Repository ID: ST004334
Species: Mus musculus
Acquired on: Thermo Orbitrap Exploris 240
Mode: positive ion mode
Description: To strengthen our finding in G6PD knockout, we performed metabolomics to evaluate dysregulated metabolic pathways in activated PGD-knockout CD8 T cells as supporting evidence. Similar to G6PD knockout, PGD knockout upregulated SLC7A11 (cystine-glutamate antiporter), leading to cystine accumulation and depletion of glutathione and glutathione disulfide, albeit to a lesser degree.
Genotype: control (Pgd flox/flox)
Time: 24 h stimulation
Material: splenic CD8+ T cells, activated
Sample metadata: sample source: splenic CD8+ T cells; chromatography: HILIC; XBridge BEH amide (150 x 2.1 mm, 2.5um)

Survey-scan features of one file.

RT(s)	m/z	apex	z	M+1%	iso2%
570	210.196	7.7e4	-	-	-
570	175.058	7.4e4	-	-	-
570	300.169	6.1e4	-	-	-
570	140.126	5.1e4	-	-	-
570	167.154	5.0e4	-	-	-
570	216.058	4.3e4	-	-	-
573	216.171	1.7e5	1	9	-
573	157.083	4.9e4	-	-	-
574	134.117	7.3e5	-	-	-
574	128.953	6.0e4	-	-	-
575	160.097	4.6e4	-	-	-
577	194.022	2.8e5	1	4	-
577	172.040	1.4e5	-	-	-
577	265.999	5.8e4	-	-	-
577	272.991	4.4e4	-	-	-
577	148.042	4.0e4	-	-	-
577	323.065	3.7e4	-	-	-
578	133.032	5.9e5	1	3	3
578	345.046	6.8e4	1	11	-
579	270.993	1.1e5	-	-	-
582	195.995	4.3e4	-	-	-
583	176.134	4.4e4	-	-	-
584	274.106	7.7e4	-	-	-
584	156.042	6.3e4	-	-	-
585	140.068	3.1e5	-	-	-
585	176.135	6.1e4	-	-	-
587	251.196	1.1e5	1	10	-
589	217.105	4.2e5	-	-	-
589	341.012	8.7e4	-	-	-
590	152.032	3.7e5	-	-	-
590	627.087	8.2e4	1	23	-
591	174.014	4.8e5	-	-	-
591	189.987	9.3e4	-	-	-
592	454.081	2.1e5	1	15	-
592	319.030	8.2e4	-	-	-
593	304.059	8.2e4	1	10	-
593	476.062	7.4e4	-	-	-
593	605.105	4.3e4	1	27	-
594	203.053	4.8e5	-	-	-
594	144.102	2.2e5	1	5	-
594	178.086	1.7e5	-	-	-
594	162.076	4.9e4	-	-	-
595	152.032	4.9e5	-	-	-
595	305.157	1.1e5	1	15	-
595	178.143	4.8e4	-	-	-
596	261.131	2.8e5	1	10	-
596	167.964	7.0e4	-	-	-
596	583.123	7.0e4	1	27	-
596	176.133	4.3e4	-	-	-
597	202.078	5.6e5	-	-	-
597	140.002	4.7e5	-	-	-
597	163.968	2.4e5	-	-	-
597	165.965	1.1e5	-	-	-
597	196.918	9.3e4	-	-	-
597	176.135	8.4e4	-	-	-
597	277.105	8.0e4	-	-	-
597	432.098	8.0e4	1	17	-
597	165.051	7.8e4	1	10	-
597	176.134	7.4e4	-	-	-
597	175.001	6.6e4	-	-	-
597	235.165	6.3e4	1	11	-
597	175.985	6.2e4	-	-	-
597	307.026	5.8e4	-	-	-
597	159.970	4.6e4	-	-	-
597	321.131	4.4e4	-	-	-
597	470.055	4.0e4	-	-	-
597	256.939	3.7e4	-	-	-
598	157.974	1.3e5	-	-	-
598	120.090	8.9e4	1	8	-
598	332.095	4.7e4	-	-	-
598	233.078	4.5e4	-	-	-
599	130.050	4.9e5	-	-	-
602	797.244	5.7e5	1	34	8
602	259.092	3.9e5	1	9	-
602	813.218	2.4e5	1	32	13
602	168.006	2.0e5	-	-	-
602	164.070	5.1e4	-	-	-
602	461.125	3.7e4	1	24	-
603	391.101	5.6e4	1	15	-
603	477.102	5.1e4	1	15	-
604	165.054	6.3e5	-	-	-
604	413.083	5.3e4	1	13	-
605	174.014	4.7e5	-	-	-
605	158.996	5.6e4	-	-	-
605	228.018	5.2e4	-	-	-
608	204.063	9.1e4	-	-	-
610	126.022	1.8e5	-	-	-
611	199.001	3.8e5	-	-	-
611	528.123	4.1e4	-	-	-
612	354.077	1.8e5	-	-	-
612	206.992	7.1e4	1	7	55
612	323.077	4.4e4	-	-	-
612	198.043	3.7e4	-	-	-
614	136.076	3.0e5	-	-	-
614	245.124	1.7e5	1	5	-
614	341.228	1.5e5	-	-	-
614	200.996	1.3e5	-	-	-
614	219.026	9.5e4	-	-	-
614	299.028	7.2e4	-	-	-
614	130.097	6.2e4	-	-	-
